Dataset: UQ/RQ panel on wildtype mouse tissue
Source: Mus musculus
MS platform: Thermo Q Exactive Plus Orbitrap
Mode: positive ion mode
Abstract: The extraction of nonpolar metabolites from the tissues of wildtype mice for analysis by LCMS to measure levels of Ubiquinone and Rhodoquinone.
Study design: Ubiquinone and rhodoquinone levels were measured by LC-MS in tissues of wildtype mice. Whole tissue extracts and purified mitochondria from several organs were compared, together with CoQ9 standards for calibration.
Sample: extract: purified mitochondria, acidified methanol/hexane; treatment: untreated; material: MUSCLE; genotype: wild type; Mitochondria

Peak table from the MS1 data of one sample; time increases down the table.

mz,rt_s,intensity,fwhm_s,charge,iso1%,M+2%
746.576,115,1.3e4,1,-,-,-
816.711,116,1.6e4,26,-,-,-
628.539,116,1.4e4,3,-,-,-
770.567,116,1.4e4,4,-,-,-
795.563,116,1.3e4,8,-,-,-
819.592,117,1.2e4,12,-,-,-
720.562,117,2.0e4,28,-,-,-
813.536,118,1.8e4,1,-,-,-
628.529,118,1.4e4,1,-,-,-
789.642,119,1.9e4,3,-,-,-
795.564,119,1.3e4,3,-,-,-
811.591,121,1.5e4,11,-,-,-
752.545,121,1.2e4,3,-,-,-
834.242,122,1.9e4,140,-,-,-
813.537,122,2.0e4,9,-,-,-
749.535,122,1.3e4,15,-,-,-
628.529,122,1.3e4,2,-,-,-
816.704,123,1.4e4,2,-,-,-
746.575,123,1.5e4,1,-,-,-
746.585,125,1.4e4,6,-,-,-
811.596,126,1.5e4,5,-,-,-
770.562,128,1.4e4,27,-,-,-
795.570,129,1.3e4,1,-,-,-
628.535,129,1.4e4,6,-,-,-
811.601,131,1.3e4,1,-,-,-
789.635,131,2.2e4,16,-,-,-
811.589,132,1.4e4,1,-,-,-
787.611,132,1.8e4,1,-,-,-
816.710,133,1.7e4,13,-,-,-
795.569,133,1.3e4,5,-,-,-
746.580,133,1.3e4,5,-,-,-
752.538,133,1.4e4,17,1,55,-
628.521,134,1.3e4,2,-,-,-
722.500,134,1.9e4,43,-,-,-
811.589,135,1.3e4,3,-,-,-
746.580,136,1.6e4,7,-,-,-
834.613,136,1.7e4,22,-,-,-
904.590,137,1.6e4,54,-,-,-
811.600,138,1.5e4,2,-,-,-
628.521,139,1.4e4,2,-,-,-
838.544,140,1.7e4,20,-,-,-
628.530,140,1.6e4,2,-,-,-
818.597,141,2.1e4,36,-,-,-
816.697,141,1.7e4,1,-,-,-
720.564,142,1.8e4,18,-,-,-
752.538,143,1.3e4,8,-,-,-
904.598,143,1.2e4,1,-,-,-
746.580,143,1.5e4,2,-,-,-
814.536,144,2.0e4,2,-,-,-
840.568,145,2.3e4,100,-,-,-
628.536,145,1.4e4,4,-,-,-
811.594,145,1.4e4,8,-,-,-
746.578,147,1.6e4,6,-,-,-
814.541,147,2.3e4,7,-,-,-
747.520,147,1.3e4,4,-,-,-
747.504,147,1.2e4,2,-,-,-
795.570,148,1.2e4,14,-,-,-
904.577,150,1.4e4,1,-,-,-
722.506,150,1.4e4,2,-,-,-
628.527,151,1.3e4,2,-,-,-
747.506,151,1.2e4,2,-,-,-
746.584,151,1.7e4,4,-,-,-
720.566,152,1.7e4,3,-,-,-
722.501,152,1.5e4,7,-,-,-
814.536,153,2.0e4,2,-,-,-
709.511,153,1.6e4,28,-,-,-
752.539,153,1.6e4,6,1,30,-
763.605,153,2.1e4,2,-,-,-
745.564,154,1.3e4,17,-,-,-
814.543,154,2.3e4,5,-,-,-
834.617,155,1.5e4,1,-,-,-
620.509,156,1.4e4,1,-,-,-
838.536,156,1.4e4,2,-,-,-
814.539,157,2.8e4,20,-,-,-
886.763,157,1.5e4,6,-,-,-
844.676,157,1.2e4,2,1,72,-
746.591,157,2.0e4,3,-,-,-
814.700,157,1.7e4,2,-,-,-
835.600,157,1.4e4,2,-,-,-
787.595,157,3.0e4,9,-,-,-
780.559,157,1.9e4,3,1,54,-
720.569,157,2.3e4,11,1,37,-
844.695,157,1.4e4,3,-,-,-
754.541,157,1.3e4,5,-,-,-
628.529,157,1.3e4,2,-,-,-
782.569,158,5.1e4,5,1,47,-
620.516,158,4.8e4,4,-,-,-
757.557,158,4.5e4,4,-,-,-
834.607,158,2.6e4,8,1,59,-
784.586,158,3.6e4,5,1,42,-
832.586,158,1.7e4,4,1,52,-
858.706,158,1.6e4,4,-,-,-
870.697,158,1.5e4,3,-,-,-
770.577,158,1.3e4,3,-,-,-
808.588,158,2.5e4,5,-,-,-
804.560,158,1.5e4,5,1,68,-
737.578,158,1.3e4,9,-,-,-
811.598,158,3.2e4,7,-,-,-
706.537,158,1.3e4,5,-,-,-
733.557,158,2.2e4,9,-,-,-
